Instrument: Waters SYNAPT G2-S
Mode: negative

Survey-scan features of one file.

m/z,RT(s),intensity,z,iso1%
172.097,576,1.6e2,-,-
134.035,576,1.4e2,-,-
230.997,576,1.4e2,-,-
116.025,577,2.2e2,-,-
289.143,577,1.7e2,-,-
261.045,577,1.5e2,-,-
826.565,578,4.5e2,1,42
791.378,578,3.5e2,-,-
178.050,578,2.9e2,-,-
157.051,579,2.7e2,-,-
143.035,579,1.8e2,-,-
578.988,579,1.7e2,-,-
170.047,579,1.6e2,-,-
498.933,580,4.8e2,-,-
265.108,580,1.9e2,-,-
133.052,580,1.6e2,-,-
253.002,580,1.5e2,-,-
413.270,581,2.1e3,1,28
147.067,581,2.3e2,-,-
183.950,582,3.8e2,-,-
457.319,582,3.6e2,-,-
571.290,582,3.0e2,-,-
405.172,582,2.6e2,-,-
172.063,582,2.0e2,-,-
407.172,582,1.9e2,-,-
401.083,582,1.8e2,-,-
794.402,582,1.8e2,-,-
463.225,582,1.5e2,-,-
548.019,582,1.4e2,-,-
148.050,582,1.4e2,-,-
265.145,582,1.4e2,-,-
365.235,584,3.5e2,-,-
772.530,584,3.1e2,-,-
367.159,585,1.7e3,1,34
377.273,585,3.4e2,-,-
168.003,585,1.8e2,-,-
827.562,585,1.6e2,-,-
850.560,585,1.4e2,-,-
508.275,585,1.4e2,-,-
267.233,585,1.4e2,-,-
435.251,586,1.7e2,-,-
441.078,586,1.4e2,-,-
541.031,587,3.6e2,-,-
557.004,587,2.6e2,-,-
168.989,587,1.8e2,-,-
191.020,587,1.6e2,-,-
377.197,587,1.6e2,-,-
272.821,587,1.4e2,-,-
183.952,588,4.3e2,-,-
365.232,588,2.4e2,-,-
206.966,588,1.9e2,-,-
563.007,588,1.8e2,-,-
228.979,589,2.8e2,-,-
527.033,589,1.9e2,-,-
800.570,589,1.4e2,-,-
860.579,590,7.9e2,-,-
529.069,590,2.3e2,-,-
451.202,591,1.6e3,-,-
431.193,591,3.2e2,-,-
433.238,591,2.2e2,-,-
558.010,591,2.0e2,-,-
327.124,591,1.9e2,-,-
860.586,592,8.3e2,1,46
485.350,592,5.1e2,-,-
189.039,592,3.1e2,-,-
791.390,592,1.9e2,1,57
773.533,592,1.8e2,-,-
365.238,592,1.6e2,-,-
206.898,592,1.4e2,-,-
201.990,592,1.4e2,-,-
898.609,592,1.4e2,-,-
473.184,593,3.8e2,-,-
415.226,593,2.9e2,-,-
245.013,595,2.7e2,-,-
384.195,595,2.2e2,-,-
861.587,596,5.2e2,-,-
452.205,596,4.3e2,-,-
158.047,596,1.5e2,-,-
353.163,597,2.1e3,-,-
836.580,597,2.9e2,-,-
384.158,597,2.3e2,-,-
299.259,598,2.8e2,-,-
339.200,598,2.1e2,-,-
204.979,598,1.8e2,-,-
483.275,598,1.6e2,-,-
347.186,599,3.4e2,-,-
499.366,599,3.2e2,-,-
217.856,599,2.5e2,-,-
562.992,599,2.4e2,-,-
361.166,599,2.0e2,-,-
193.086,599,1.8e2,-,-
379.179,600,1.9e3,-,-
349.236,600,1.1e3,-,-
285.118,600,5.9e2,1,18
435.252,600,2.0e2,-,-
101.934,600,2.0e2,-,-
491.362,600,1.9e2,-,-
309.173,600,1.5e2,-,-
217.852,601,2.5e2,-,-
122.036,601,1.7e2,-,-
211.967,601,1.4e2,-,-
279.124,602,2.2e2,-,-
327.128,603,2.3e2,-,-
179.882,603,1.7e2,-,-
407.189,604,7.3e2,-,-
338.762,604,1.6e2,-,-
199.851,606,3.8e2,-,-
380.901,606,2.5e2,-,-
254.809,606,1.3e2,-,-
216.854,607,9.6e2,-,-
595.291,607,4.5e2,-,-
118.925,607,4.2e2,-,-
215.002,607,1.6e2,-,-
171.958,607,1.5e2,-,-
200.859,608,9.7e2,-,-
136.892,608,6.1e2,-,-
435.207,608,3.8e2,-,-
114.934,608,2.6e2,-,-
222.840,608,2.6e2,-,-
218.986,608,2.5e2,-,-
128.928,608,1.7e2,-,-
369.175,609,1.9e3,1,34
238.836,609,4.8e2,-,-
557.008,609,4.0e2,-,-
802.572,609,2.5e2,-,-
228.979,609,2.3e2,-,-
253.050,609,1.6e2,-,-
527.042,609,1.4e2,-,-
595.297,610,2.8e2,-,-
793.412,610,2.5e2,-,-
791.390,610,1.8e2,-,-
260.994,610,1.5e2,-,-
141.924,611,3.4e2,-,-
303.161,611,1.6e2,-,-
861.597,611,1.4e2,-,-
140.940,612,2.0e3,-,-
263.060,612,4.3e2,-,-
180.956,612,2.3e2,-,-
143.037,612,1.5e2,-,-
134.895,613,1.4e3,-,-
776.554,613,7.0e2,-,-
863.592,613,5.3e2,-,-
437.223,613,4.0e2,-,-
248.974,613,2.4e2,-,-
962.525,613,2.1e2,-,-
142.937,613,1.7e2,-,-
205.967,614,1.3e3,-,-
100.933,614,9.4e2,-,-
134.036,614,2.2e2,-,-
369.175,615,1.6e3,1,28
183.951,615,7.4e2,-,-
908.513,615,6.3e2,-,-
117.928,615,4.8e2,-,-
184.949,615,2.6e2,-,-
228.982,615,2.1e2,-,-
938.515,615,1.7e2,-,-
827.556,615,1.7e2,-,-
208.990,615,1.6e2,-,-
153.019,617,6.0e2,-,-
905.586,617,4.7e2,-,-
557.011,617,3.4e2,-,-
141.940,617,3.4e2,-,-
197.950,617,3.0e2,-,-
931.590,617,1.9e2,-,-
976.503,617,1.8e2,-,-
327.125,617,1.6e2,-,-
270.933,618,2.7e2,-,-
934.528,618,2.5e2,-,-
217.856,618,2.4e2,-,-
382.180,618,1.7e2,-,-
578.988,618,1.5e2,-,-
158.047,618,1.4e2,-,-
596.290,618,1.4e2,-,-
839.596,619,3.9e2,-,-
669.464,619,3.2e2,-,-
206.968,619,2.8e2,-,-
178.956,619,1.7e2,-,-
874.608,620,8.5e2,1,66
936.502,620,4.0e2,-,-
283.112,620,3.3e2,-,-
862.601,621,2.0e3,1,57
930.590,621,2.4e2,-,-
839.582,621,1.8e2,-,-
180.959,621,1.8e2,-,-
168.990,622,4.1e2,-,-
826.560,622,3.7e2,-,-
802.581,622,3.5e2,1,62
200.500,622,3.2e2,-,-
900.632,622,2.6e2,-,-
963.534,622,1.5e2,1,96
191.951,623,7.4e2,-,-
909.522,623,6.6e2,1,31
131.037,623,3.6e2,-,-
409.240,623,2.8e2,-,-
145.052,623,2.2e2,-,-
972.557,623,1.9e2,-,-
1036.439,623,1.8e2,1,87
158.083,623,1.6e2,-,-
172.063,623,1.4e2,-,-
904.571,624,1.1e3,-,-
